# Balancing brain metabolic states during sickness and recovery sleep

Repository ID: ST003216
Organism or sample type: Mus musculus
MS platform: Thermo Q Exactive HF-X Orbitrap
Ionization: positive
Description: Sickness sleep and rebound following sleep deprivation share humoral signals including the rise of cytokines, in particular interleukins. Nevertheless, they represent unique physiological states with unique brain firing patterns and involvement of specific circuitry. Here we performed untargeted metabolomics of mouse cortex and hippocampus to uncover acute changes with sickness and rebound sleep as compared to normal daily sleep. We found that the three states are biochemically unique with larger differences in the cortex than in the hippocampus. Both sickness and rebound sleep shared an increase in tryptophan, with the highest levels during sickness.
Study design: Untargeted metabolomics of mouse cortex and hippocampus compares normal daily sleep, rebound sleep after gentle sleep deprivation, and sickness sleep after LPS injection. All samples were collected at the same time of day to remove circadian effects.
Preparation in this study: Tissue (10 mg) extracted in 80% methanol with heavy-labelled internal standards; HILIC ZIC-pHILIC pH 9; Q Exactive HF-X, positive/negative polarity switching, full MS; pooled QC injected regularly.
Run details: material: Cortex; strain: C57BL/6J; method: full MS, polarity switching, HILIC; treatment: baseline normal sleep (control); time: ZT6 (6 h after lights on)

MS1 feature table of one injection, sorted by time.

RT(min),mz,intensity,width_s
6.03,132.1138,3.9e5,19
6.03,377.2502,3.7e5,12
6.03,545.4599,3.7e5,86
6.03,132.0989,3.3e5,11
6.03,489.3973,3.1e5,112
6.05,125.0709,4.1e6,15
6.05,212.0891,9.3e5,17
6.05,116.0706,8.1e5,23
6.05,139.1215,6.7e5,10
6.05,139.1158,5.5e5,14
6.05,139.1054,5.0e5,34
6.05,132.0990,4.0e5,10
6.06,85.0284,2.4e6,10
6.06,241.1544,1.8e6,114
6.06,98.0712,1.4e6,5
6.06,145.0495,7.7e5,16
6.06,144.1019,6.7e5,16
6.06,112.0868,6.1e5,5
6.08,122.0811,2.0e6,18
6.08,83.0603,1.2e6,15
6.08,84.0443,9.0e5,20
6.08,144.1382,3.5e5,15
6.08,342.2019,2.6e5,52
6.10,204.1059,2.6e5,11
6.12,212.0690,6.4e5,14
6.14,339.1635,3.5e5,14
6.14,223.0341,3.1e5,16
6.16,98.0712,3.0e6,5
6.16,112.0869,1.6e6,5
6.16,140.0817,7.1e5,6
6.16,110.0713,6.0e5,6
6.16,73.0760,4.3e5,7
6.16,117.0658,4.1e5,6
6.16,122.0713,4.0e5,6
6.16,152.0818,2.6e5,15
6.18,163.0535,3.9e5,12
6.20,138.0491,3.7e6,5
6.20,139.0502,1.2e6,25
6.22,201.0869,2.9e5,36
6.25,157.0607,1.3e6,40
6.25,137.0426,7.7e5,8
6.27,110.0349,3.2e5,12
6.29,138.0428,1.4e6,12
6.29,400.1822,8.7e5,10
6.29,307.0435,7.3e5,12
6.29,350.2064,4.3e5,14
6.31,125.0709,4.0e6,18
6.31,407.1993,1.7e6,11
6.31,291.0696,1.5e6,14
6.31,144.9821,1.5e6,90
6.31,537.1680,1.3e6,10
6.31,146.9803,7.1e5,86
6.31,212.1190,7.0e5,19
6.31,91.1068,3.4e5,16
6.31,67.2707,3.0e5,12
6.33,210.1336,2.6e6,138
6.33,372.1509,2.0e6,16
6.33,175.0713,1.1e6,12
6.33,212.0895,1.0e6,25
6.33,270.0850,4.6e5,10
6.33,559.1499,3.5e5,10
6.33,480.1752,3.0e5,11
6.33,74.0866,2.9e5,10
6.35,135.1015,2.9e6,24
6.35,228.1229,2.6e5,23
6.37,83.0603,1.3e6,20
6.40,138.0548,2.4e6,5
6.40,133.0317,2.3e6,5
6.42,133.0719,2.2e6,9
6.44,424.1520,3.4e5,7
6.46,268.1036,3.5e5,8
6.46,119.0855,2.8e5,76
6.48,158.0679,3.7e6,7
6.48,212.0989,1.5e6,7
6.48,212.1021,8.1e5,7
6.50,109.0634,3.4e6,8
6.50,248.1490,2.5e6,15
6.50,155.0750,1.3e6,15
6.50,100.0505,9.9e5,11
6.50,213.0947,6.6e5,49
6.50,239.1059,3.3e5,77
6.50,213.1232,2.6e5,55
6.52,125.0709,3.3e6,5
6.52,135.1015,2.8e6,16
6.52,156.0745,1.1e6,6
6.52,107.0654,7.7e5,15
6.52,156.0763,6.4e5,16
6.52,156.0557,6.2e5,12
6.52,222.1252,4.8e5,25
6.54,151.0616,1.7e6,15
6.54,104.0528,1.1e6,15
6.54,157.0714,6.4e5,15
6.54,367.1593,4.3e5,16
6.55,155.0688,4.1e6,11
6.55,212.0891,9.2e5,27
6.55,186.2216,6.5e5,12
6.55,140.0443,5.0e5,14
6.55,102.0549,3.6e5,20
6.55,91.0397,3.3e5,16
6.57,133.0317,5.2e6,14
